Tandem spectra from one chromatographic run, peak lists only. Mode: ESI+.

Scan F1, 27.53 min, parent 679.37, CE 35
strong (>30%): 562.66 589.00 636.56 647.22 661.11
medium (5-30%): 411.61 522.37 561.78 571.39 580.46 607.09 611.26 633.14 643.06

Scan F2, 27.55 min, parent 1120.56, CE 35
strong (>30%): 706.52 829.32 926.27 1077.34 1096.97
medium (5-30%): 383.28 900.26

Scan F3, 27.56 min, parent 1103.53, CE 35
strong (>30%): 485.34 647.32 666.40 667.38 822.94 922.24 980.37 1045.31 1085.32 1085.95
medium (5-30%): 486.23 648.19 649.38 1058.14

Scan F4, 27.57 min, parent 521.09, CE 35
strong (>30%): 345.07

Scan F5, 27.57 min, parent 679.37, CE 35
strong (>30%): 359.22 439.25 457.29 565.97 647.17 661.15
medium (5-30%): 369.22 372.24 423.38 464.04 608.60 629.31 633.04 652.13

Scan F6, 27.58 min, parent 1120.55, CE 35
strong (>30%): 982.38 1104.56
medium (5-30%): 450.16 651.85 828.24 909.75 990.30

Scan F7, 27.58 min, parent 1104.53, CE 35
strong (>30%): 486.54 667.07 917.75 1016.00 1059.25 1060.41 1065.17 1083.65 1086.20
medium (5-30%): 487.20 665.44 893.58 996.64 1072.35

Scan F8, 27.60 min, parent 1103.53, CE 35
strong (>30%): 485.40 486.52 647.27 648.29 665.41 666.35 892.37 922.17 971.15 1048.74 1058.00 1077.18 1084.43 1085.67

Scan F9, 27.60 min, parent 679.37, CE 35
strong (>30%): 467.38 503.12 622.65 633.79 647.22 661.19 664.45 665.12
medium (5-30%): 380.12 438.79 457.18 515.47 643.24 662.41

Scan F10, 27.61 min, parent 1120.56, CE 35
strong (>30%): 671.28 706.12 889.57 1073.38 1074.27 1080.47
medium (5-30%): 973.29 989.99 1076.21

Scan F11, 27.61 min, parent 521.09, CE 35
strong (>30%): 345.06

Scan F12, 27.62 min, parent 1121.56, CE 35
strong (>30%): 790.02 989.88
medium (5-30%): 530.41 678.13 765.47 778.02 789.38 876.10 877.81 889.63 932.08 994.39 1062.35 1093.74

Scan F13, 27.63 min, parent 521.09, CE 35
strong (>30%): 345.06

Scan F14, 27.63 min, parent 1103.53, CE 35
strong (>30%): 666.26 822.58 980.48 1057.76
medium (5-30%): 648.23 665.46 667.25 691.43 729.12 893.51 938.45 995.49 1020.48 1085.61

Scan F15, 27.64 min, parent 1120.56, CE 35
strong (>30%): 1094.87
medium (5-30%): 802.39 958.44 964.71 989.79

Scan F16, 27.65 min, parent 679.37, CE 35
strong (>30%): 431.22 502.91 647.30 661.17 665.64
medium (5-30%): 310.17 396.32 483.22 517.43 538.45 566.02 618.39 633.17 654.39

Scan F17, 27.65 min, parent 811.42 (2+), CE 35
strong (>30%): 680.16 736.86
medium (5-30%): 666.53 680.91 722.80 788.53 793.24 794.01 1066.45 1164.58 1165.53 1222.50
weak (<5%): 723.46 1166.60

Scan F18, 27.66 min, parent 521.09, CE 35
strong (>30%): 345.06
weak (<5%): 359.17

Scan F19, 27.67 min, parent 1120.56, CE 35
strong (>30%): 994.84 1025.12 1075.48
medium (5-30%): 452.35 502.59 661.06 916.37 1023.25

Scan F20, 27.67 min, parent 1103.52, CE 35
strong (>30%): 485.46 648.24 665.13 666.29 822.33 823.38 980.51 1020.06 1057.71 1084.51 1085.15
medium (5-30%): 647.20 765.89 1076.26

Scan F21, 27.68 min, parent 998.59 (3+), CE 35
strong (>30%): 550.30 1012.68 1360.80 1361.73
medium (5-30%): 937.34 966.75 1129.14 1129.97 1588.28

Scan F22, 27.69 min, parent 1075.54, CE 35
strong (>30%): 317.59 772.25 779.26 813.31 823.42 846.92 883.83 884.82 971.22 975.49 1011.88 1024.46 1047.72 1052.56

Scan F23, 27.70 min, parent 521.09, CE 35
strong (>30%): 345.06
medium (5-30%): 359.07

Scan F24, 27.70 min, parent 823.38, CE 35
strong (>30%): 486.79 547.81 577.28 611.10 711.67 775.09 790.15 793.39 805.03 805.68
medium (5-30%): 610.40 657.31 727.60 797.26

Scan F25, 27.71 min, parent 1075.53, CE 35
strong (>30%): 736.29 786.30 857.75 877.57 880.43 906.88 960.14 989.01 1022.06
medium (5-30%): 538.52 1030.62

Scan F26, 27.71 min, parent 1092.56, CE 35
strong (>30%): 532.82 819.88 1016.28 1048.17 1062.63 1064.98 1075.98
medium (5-30%): 930.43 1074.29

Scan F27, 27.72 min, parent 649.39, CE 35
strong (>30%): 285.34 309.06 362.26 435.27 483.38 491.89 515.53 567.57 612.17 617.32 624.18 631.15
medium (5-30%): 494.26 559.18

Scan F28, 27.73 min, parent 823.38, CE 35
strong (>30%): 421.16 486.92 563.42 583.24 701.27 702.93 707.20 728.91 747.36 773.68 780.77
medium (5-30%): 395.88 759.23 804.88

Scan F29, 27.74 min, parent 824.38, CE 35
strong (>30%): 505.31 662.44 712.45 762.35 780.14 800.77 806.12 807.87 811.73
medium (5-30%): 452.30 644.34 685.61 728.81 814.47

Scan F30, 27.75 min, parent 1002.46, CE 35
strong (>30%): 425.50 935.80 978.82
medium (5-30%): 327.40 387.02 395.35 433.55 535.99 664.29 749.10 818.75 931.63 967.84 969.33

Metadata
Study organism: Spinacia oleracea
Mass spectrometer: LTQ-FT (Thermo Fisher Scientific)
Sample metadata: tissue: leaf; cultivar: Wasesaradaakari; organism: Spinacia oleracea
Title: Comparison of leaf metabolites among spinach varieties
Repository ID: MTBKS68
